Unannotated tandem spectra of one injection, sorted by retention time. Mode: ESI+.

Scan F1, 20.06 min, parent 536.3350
strong (>30%): 425.1851 300.0721 299.0650 415.9810
medium (5-30%): 369.1280 345.9540 481.3140 282.1291 148.9640 504.0680 166.9530 359.9171 416.4150 483.4490 281.1670 122.9920 519.4660 149.9150 72.9080 88.9930 358.7171 224.9961 360.2960 223.8401 414.9631 312.9761 94.9981 80.9500 495.2820
weak (<5%): 344.8410 222.9600 133.0091 345.2020 238.7790 168.0090 501.5441

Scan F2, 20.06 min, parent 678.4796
strong (>30%): 184.0220
medium (5-30%): 133.0541 88.9530 147.0821 181.9440 618.4680 118.9910 144.9620
weak (<5%): 358.7561 120.9780 548.2930 643.4720 346.0230 87.0130 136.0430 83.0031 549.9190 359.6690 622.2831 447.3610 456.7300 425.2541 327.1420 312.6740 552.3251 582.6120 186.0000 583.3391 291.0640 528.5100 227.0260 527.8690 495.2430 660.4870 209.1540 287.9820

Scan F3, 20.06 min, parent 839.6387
strong (>30%): 449.3670 421.3810 441.3590
medium (5-30%): 184.1020 821.4360 413.2810 111.0320
weak (<5%): 185.0060 350.8700 305.8470 519.4771 325.1930 359.0211 804.7100 393.2461 652.1460 634.5280 467.1721 443.2550 793.7230 544.3511 233.0371 780.5100 137.1450 337.7430 389.1830 637.1680 121.0050 453.2071 155.1491 413.6790 538.6490 175.0990 682.7790 471.2830 101.0650

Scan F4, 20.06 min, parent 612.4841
strong (>30%): 368.3401 151.0341 152.0090
medium (5-30%): 419.3840 153.0410 484.3990 418.4041 356.9130 355.0180 559.4661 175.0720 357.3290 97.0350 123.1561 556.2690 140.9751 299.1071 355.8701 368.7971 71.0210 81.1160 311.1831 287.0100 443.4110 355.3351 482.2291 84.9631 417.1360 110.9890
weak (<5%): 483.4261 221.0011 238.8990 356.3311 541.6240 73.0060 113.0360

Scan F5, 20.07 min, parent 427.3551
strong (>30%): 203.1331 185.1570 139.0760
medium (5-30%): 71.0360 121.1011 57.0181
weak (<5%): 81.0680 149.0660 157.1120 97.1121 167.0800 69.1031

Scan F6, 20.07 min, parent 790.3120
strong (>30%): 490.1060 183.9720 312.3430 773.4301 313.3340 535.1021 491.3791 490.9431 311.1891
medium (5-30%): 138.1060 269.2391 108.9650 69.0060 100.0770 294.1940 534.0020 140.9800 113.0591 637.2770 85.0931 112.1390 123.0471 268.1990 139.0720 421.9181 310.2731 83.0590 270.9630 73.9140 185.0430 198.0181 261.2440 732.0530 715.2480 250.2930 151.1251

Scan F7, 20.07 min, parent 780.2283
strong (>30%): 184.1080 357.0760 356.0260
medium (5-30%): 301.0431 358.8740 355.1400 361.0500 358.0260 298.9890 373.1140 300.0710 359.2310 431.0481 287.0270 223.0930 225.0170 361.9720 285.0200 73.0330 286.0200 359.9610 302.0150 363.0380 371.0840 433.0870 226.0490 91.0311 226.9841 149.0720 597.5121 167.1680 85.9810 374.9521 224.0121 374.1300
weak (<5%): 637.4321

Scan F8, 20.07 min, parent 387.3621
strong (>30%): 332.0690 128.9841 111.0841 147.0341 276.1140 84.9850 56.9870
medium (5-30%): 71.0301 314.3430 101.0360 331.1200 82.9910 227.0260 95.1170 275.1520 226.1200 370.2491 233.9751 228.0950 91.0740 223.0771 288.2860 149.0671 133.1390 259.1650 233.2120 72.9750 93.1201 81.1000 241.1790 109.0400 54.9480 202.2111 176.1110 123.0891 84.0971

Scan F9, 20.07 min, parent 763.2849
strong (>30%): 491.1260 83.0541 490.1060 506.3461 239.9240 240.2490 285.2950 284.1091 283.3220 745.3680 267.2250 241.1111 345.1250 534.1080 266.0410 639.5901 441.3121
medium (5-30%): 300.2141 282.2610 362.9030 703.2740 98.0430 302.0620 673.5901 483.0961 85.0420 745.0120 528.7910 184.9610 149.0630 213.0071 362.0000 407.4151 273.1500 300.9621 495.1980

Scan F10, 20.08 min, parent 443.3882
strong (>30%): 387.2291
medium (5-30%): 331.1620 238.9270 221.1461 149.0700 95.0670 299.0120
weak (<5%): 81.0201 109.0480 72.9890 167.0621 355.2020 69.0100 121.1070 203.0950 56.9430 90.9980 425.3590 135.1030 127.1660 97.0490 201.0971 125.1060 285.0480 139.0560 165.1721 317.1830 155.1800 275.0620

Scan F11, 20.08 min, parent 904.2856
strong (>30%): 280.3000 326.3470
medium (5-30%): 308.2890 282.1990 290.2180 95.1260 126.0130 112.1071 81.0300 183.9830 97.1031 98.0361 123.1331 140.0651 208.0651 196.1811 210.1690 264.3081 83.0311 637.3650 121.1321 154.1330
weak (<5%): 100.0600 224.0420 107.1470 179.0700 308.7410 168.1161 247.2070 83.9480 148.9070 217.1620 248.3120 238.2230 137.0760 263.2251

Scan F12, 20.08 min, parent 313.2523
strong (>30%): 91.0680 148.9700
weak (<5%): 225.0800 57.0340 99.0380

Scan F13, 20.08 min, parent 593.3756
strong (>30%): 347.1381 463.2530 403.2610
medium (5-30%): 151.0390 291.1461 519.3370 459.3390 407.2420 482.4410 135.1300 175.0110
weak (<5%): 417.4460 301.0220 575.3790 217.0051 537.2681 347.8160 285.0491 235.0390 441.2190 301.3520

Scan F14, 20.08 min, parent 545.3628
strong (>30%): 321.0840 433.1900 401.2010 289.1490
medium (5-30%): 345.1130 184.0101 457.3080 104.1410 513.3751 377.2021 489.2770 527.3680 376.8811 185.1000 471.3271
weak (<5%): 474.3080 56.9760 105.1401 401.7631 415.2890 443.4520 486.2900 86.0370 444.2990 127.0441 109.1081 339.2280 285.2561 242.1631

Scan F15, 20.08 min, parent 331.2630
strong (>30%): 275.1251
medium (5-30%): 99.0130 56.9321 257.1031 149.0420 123.0500
weak (<5%): 229.0430 109.1121 95.1200 121.1520 80.9970 108.0061 313.3080 133.0301 199.0530 146.9690 135.0001 107.0630 82.9911 175.0920 71.0260 270.8970 158.9930

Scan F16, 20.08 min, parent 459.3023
strong (>30%): 347.2210 291.0911
medium (5-30%): 225.0421 403.2870 299.1050 239.0190 167.0600 148.9881 221.1360 235.0201 227.0090 203.0970 73.0820
weak (<5%): 91.0191 294.9550 381.3360 369.0530 281.1250 123.1660 202.1370 309.2901

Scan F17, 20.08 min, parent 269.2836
strong (>30%): 99.0841 54.9070
medium (5-30%): 56.9551 69.0061 83.0701 97.1250 81.0090 109.1360 95.0410 70.9520
weak (<5%): 120.9810 135.0760 123.1661 213.1330 111.1180 209.0720 195.1590 167.0720 251.1980 137.1011 185.0860 153.0511 227.0811 211.0510 199.1721 42.9550 93.0751

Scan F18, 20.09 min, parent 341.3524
strong (>30%): 72.0640
medium (5-30%): 99.0841 71.1021 56.9561 90.9731 73.0350 45.9860 85.0590
weak (<5%): 54.9580 324.8960 69.0890 83.0370 97.0690 81.0540 66.9810 285.2780

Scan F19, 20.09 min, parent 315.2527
strong (>30%): 315.2560 139.0681 203.1230
medium (5-30%): 57.0031 148.9970 91.0930 121.1220 71.0341 54.9630 81.1090 97.0691 185.0741 226.0650 92.0100 68.9750 159.0920 227.0210 150.0941 83.0660 61.9201 187.1280 93.0300
weak (<5%): 147.1510 143.0950 85.0450 94.9840 173.0371 133.1111 117.1200 107.0591 175.0000 189.0640 99.1100 81.9990 151.0770 259.0551

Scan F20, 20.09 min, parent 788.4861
strong (>30%): 311.2881 310.3370
medium (5-30%): 113.0800 95.0711 270.2010 100.0410 138.1431 97.1271 81.0240 85.0431 293.2770 109.1131 83.0400
weak (<5%): 314.1410 123.1121 124.0950 271.2290 184.0530 69.0240 292.3650 114.1261 268.1130 249.1940 250.2041 282.2900 151.1020 84.0730 111.0800 82.0430 96.0930 71.0830 98.1200 315.1471 99.0620 141.0720 125.0891

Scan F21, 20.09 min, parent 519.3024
strong (>30%): 463.2810 382.3221
medium (5-30%): 159.0161 301.1050 407.1990 298.9710 160.0101
weak (<5%): 460.2090 357.1080 381.2360 104.0260 167.0860 344.9680 501.3961 100.0571 148.9371 281.0870

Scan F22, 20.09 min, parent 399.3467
strong (>30%): 87.0250 314.3791 59.0201
medium (5-30%): 71.0440 111.0790 56.9771 105.0400 85.0561 382.3091 267.0920 249.1060 88.0200 101.0900 277.2340 128.9460 372.6790 112.0940 95.0871 221.1450 164.9900 199.1341 357.0701 54.9411 295.0881 200.0340 314.0770
weak (<5%): 84.0091 68.9881 239.0191 121.0260 147.0300 359.1221 123.1230 107.0940 149.0871 130.0270

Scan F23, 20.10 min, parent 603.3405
strong (>30%): 286.3010
medium (5-30%): 586.2380 325.2840 585.6721 185.0860 585.2740 529.3500
weak (<5%): 487.3150 547.3611 81.0531 543.5270 501.3181 122.8850 449.6790 567.4080 281.2180 313.0851 417.0710 433.3490 119.0640 102.0080 601.1730 69.0230 518.4091 459.2650 104.0490 109.0600 202.2591 120.9861 513.2311 265.2650 257.9900 397.2660 529.7500

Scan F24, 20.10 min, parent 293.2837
strong (>30%): 149.0141 123.0370 101.0550
medium (5-30%): 57.0101 71.0641 109.1360 85.0370 197.0070 81.0640 95.0480 237.1411 275.2150 121.0850 97.0980 68.9690 111.1241 135.1401 107.0230 55.0150 99.1230 58.9860 42.9640 209.1301 145.0351 152.9451 181.1520 150.9861 201.9531 92.9700
weak (<5%): 195.1631 67.0780 177.1540 163.1730 78.8930 102.1360 223.2831

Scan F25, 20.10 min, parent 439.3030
strong (>30%): 379.2840 383.2621 355.2850
medium (5-30%): 327.1540 142.1021 95.0430 97.0701 109.0860 299.1990 421.2830 123.0890 271.3280 121.0781 228.9981 111.1240 313.1171 215.1820 345.1091 197.1911 81.0610 422.2431 314.9550 369.1960 85.0170 341.1060 311.3110 71.0731 411.3440 68.9830 287.3281
weak (<5%): 164.9910 365.1240 353.1760 67.0000 133.1221 245.2650

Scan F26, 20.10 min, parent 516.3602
strong (>30%): 443.2900 102.0930 499.4200
medium (5-30%): 387.2040 119.0991 404.1730 460.2860 85.0711 414.3100 403.2461
weak (<5%): 109.1250 56.9760 133.1050 498.3930 459.1160 415.2050 129.0651 431.2150 371.2681 459.9520 122.0920 185.0801 121.0530 392.0831 498.7270

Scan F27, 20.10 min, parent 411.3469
strong (>30%): 95.0420 71.0701 57.0091 80.9910 85.0950 83.0640 97.1090 109.1141 355.2360 155.0970 326.9800 123.0430
medium (5-30%): 69.0960 355.6750 393.3730 272.9911 230.9500 174.9671 137.0420 67.0680 368.9531 133.0980 375.4020 121.0620 165.0130 135.0540 183.1640 351.1230 99.0490 150.9701 357.2540 221.1330 163.0511 74.0150 365.2961 177.0320

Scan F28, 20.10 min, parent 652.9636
strong (>30%): 553.9440 581.2420 637.3520 511.8490 427.7770 469.8360
medium (5-30%): 526.8450 585.8170 385.0100 484.6780 443.0220 441.7960 401.2740 401.7891 400.7210 529.9330 426.8830 386.0161 406.7921 559.0720 525.2471 586.2120 373.4561 544.0171 388.2511 499.9950
weak (<5%): 373.9940 384.6510 393.0710 502.8680 564.2070 356.8980 351.1020 439.4861 485.8460 428.4420

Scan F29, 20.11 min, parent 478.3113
strong (>30%): 286.2361
medium (5-30%): 371.1411 241.0300 297.0840 225.0470 227.0051 149.0030 239.1411 166.9590 221.1010 223.0990 300.9360 298.9980
weak (<5%): 295.1200 88.0400 300.0510 301.2960 240.0711 226.0341 151.0350 73.0440 369.2161 60.0090 355.1270 283.1410 337.1770 168.9651 168.0070

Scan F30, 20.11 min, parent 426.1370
strong (>30%): 326.3011 355.7340 368.4110 81.0000
medium (5-30%): 184.1160 202.0920 311.2110 228.9951 56.9320 408.2241 270.9550 324.1711 113.0430 383.7440 82.9870 84.0221 84.9960 341.3330 100.9590 95.0240 67.0411 369.9690 148.9681 272.1530 284.7410 131.0421 409.2201 314.2001 108.9870 326.8881 247.1471 68.9230 96.0740 58.8920 297.2420 155.1151

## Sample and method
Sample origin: Homo sapiens
Instrument: Orbitrap Eclipse
This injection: material: plasma (NIST SRM 1950 reference material); method: MS/MS in quadrupole linear ion trap
Dataset: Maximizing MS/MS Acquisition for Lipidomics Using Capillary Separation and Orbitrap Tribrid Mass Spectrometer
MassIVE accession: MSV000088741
